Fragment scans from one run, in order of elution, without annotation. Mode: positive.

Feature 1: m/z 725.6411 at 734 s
# ++++ [>50%]
453.136 435.128
# +++ [20-50%]
405.137
# ++ [5-20%]
707.537 695.431 695.173 689.484 454.167 436.184 423.160 417.165
# + [<5%]
708.541 706.543 705.265 677.422 434.159 418.176 409.100 407.140 399.221 395.044 393.185 389.036 377.140 361.110 355.040 349.027 303.059 295.089 279.142 277.089 269.074 265.108 262.991 251.042 248.983

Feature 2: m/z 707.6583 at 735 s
# ++++ [>50%]
689.442 435.106 417.134
# ++ [5-20%]
690.453 688.732 671.414 631.499 453.128 436.140 434.767 418.110 405.130 399.093 377.131 359.252 294.994 293.123 277.082 265.046 263.068 249.029
# + [<5%]
688.468 434.324 407.203 400.164 389.062 357.130 349.140 343.030 319.116 307.108 303.082 281.057 275.075 255.115 253.080

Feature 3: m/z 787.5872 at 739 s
# ++++ [>50%]
707.435 435.168
# +++ [20-50%]
689.440 453.161
# ++ [5-20%]
706.915 671.517 417.149 409.135 405.142 399.152 393.160 277.121 251.128
# + [<5%]
708.354 706.303 705.349 645.522 436.190 436.025 423.080 377.135 341.075 291.010 269.025 263.075 249.063 237.101

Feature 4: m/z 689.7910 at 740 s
# ++++ [>50%]
417.136
# +++ [20-50%]
671.458 435.159 399.157 265.045
# ++ [5-20%]
672.502 631.411 436.156 419.150 418.134 405.170 400.138 377.106 359.082 279.060 269.058 266.133
# + [<5%]
670.358 669.437 420.119 401.219 389.198 335.097 321.133 319.148 305.127 294.983 281.056 277.045 267.085 263.094 255.115 251.058 237.023 235.034 209.032

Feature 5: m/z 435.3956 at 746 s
# ++++ [>50%]
417.115 405.133 277.061 251.065
# +++ [20-50%]
406.172 393.052 249.065
# ++ [5-20%]
418.132 399.122 394.160 389.211 365.087 359.125 341.023 333.140 331.091 317.117 315.031 295.039 291.079 278.071 275.051 265.051 263.041 252.053 239.059 237.081 234.988 220.995 209.067 197.031 195.008 193.013 179.008 161.092 155.088

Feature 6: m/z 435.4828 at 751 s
# ++++ [>50%]
417.113 405.158 277.027 251.073
# +++ [20-50%]
418.109 406.142 399.148 393.090 278.108 275.061 263.031 252.057 249.083 209.037
# ++ [5-20%]
394.117 379.099 375.134 365.046 359.120 357.083 343.062 341.084 333.020 319.093 305.140 295.059 291.084 279.148 265.029 250.048 207.045 197.067 194.986 193.016 161.128 157.050

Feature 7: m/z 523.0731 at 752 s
# ++++ [>50%]
441.179 315.039 283.220
# +++ [20-50%]
520.337 510.272 506.178 505.438 493.522 489.116 487.177 477.178 475.510 465.241 462.044 442.063 441.838 440.190 438.991 390.845 360.038 294.085 287.050 284.072 177.897
# ++ [5-20%]
507.229 502.178 482.117 478.805 464.002 463.092 389.116 379.116 377.117 356.959 346.069 316.109

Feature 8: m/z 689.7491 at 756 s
# ++++ [>50%]
417.157
# +++ [20-50%]
671.509 435.124 418.137 399.129 265.050
# ++ [5-20%]
672.470 670.436 669.374 653.542 607.136 605.178 419.141 377.077 361.104 359.146 295.087 293.156 279.014 266.091 221.064
# + [<5%]
631.460 607.311 434.761 420.230 415.115 400.114 389.158 357.054 305.080 280.022 267.183 255.074 251.064 237.164 227.102

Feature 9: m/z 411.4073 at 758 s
# ++++ [>50%]
393.125
# +++ [20-50%]
394.161
# ++ [5-20%]
323.104 266.961 231.048 214.999 213.025 201.017 190.991 175.034 172.986
# + [<5%]
391.112 390.924 355.400 340.940 310.138 309.043 297.081 285.119 270.200 265.107 242.933 238.979 228.965 226.949 224.950 223.076 209.013 199.011 191.913 173.956 165.084 153.097 148.936 146.928

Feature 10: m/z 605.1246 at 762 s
# ++++ [>50%]
520.990 441.190
# +++ [20-50%]
600.582 585.405 584.315 543.143 523.063 522.013 442.224
# ++ [5-20%]
603.520 602.579 600.147 599.383 598.416 587.151 586.487 586.228 585.957 583.456 579.334 553.398 545.244 542.288 541.292 520.107 489.397 485.112 473.173 444.116 443.171 442.015 439.005 377.961 329.081 268.995 246.990

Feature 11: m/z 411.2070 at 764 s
# ++++ [>50%]
393.193
# +++ [20-50%]
394.188 391.170
# ++ [5-20%]
392.005 345.084 340.032 283.027 280.904 277.022 269.030 268.038 267.030 265.029 200.956 192.034 190.998 175.049 172.943 171.029
# + [<5%]
351.897 351.085 327.224 320.241 296.979 291.041 284.959 257.116 241.041 238.053 231.046 227.097 224.178 211.022 199.085 160.990 133.115

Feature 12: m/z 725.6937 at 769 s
# ++++ [>50%]
453.144 435.144
# ++ [5-20%]
707.380 695.306 689.520 436.090 423.181 417.142 405.135 393.135
# + [<5%]
708.409 705.408 671.586 453.871 409.147 399.261 399.001 395.170 387.206 379.202 377.206 341.125 305.054 295.013 277.074 265.033 250.997

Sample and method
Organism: Fungi
Mass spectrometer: amaZon X
Preparation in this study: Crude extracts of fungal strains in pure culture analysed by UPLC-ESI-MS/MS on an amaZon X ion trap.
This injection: setting: root endosphere isolate; method: UPLC-ESI-MS/MS, amaZon X; material: crude extract of pure fungal culture
Title: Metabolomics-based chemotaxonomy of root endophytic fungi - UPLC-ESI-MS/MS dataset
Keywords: Endophytes, Fungi
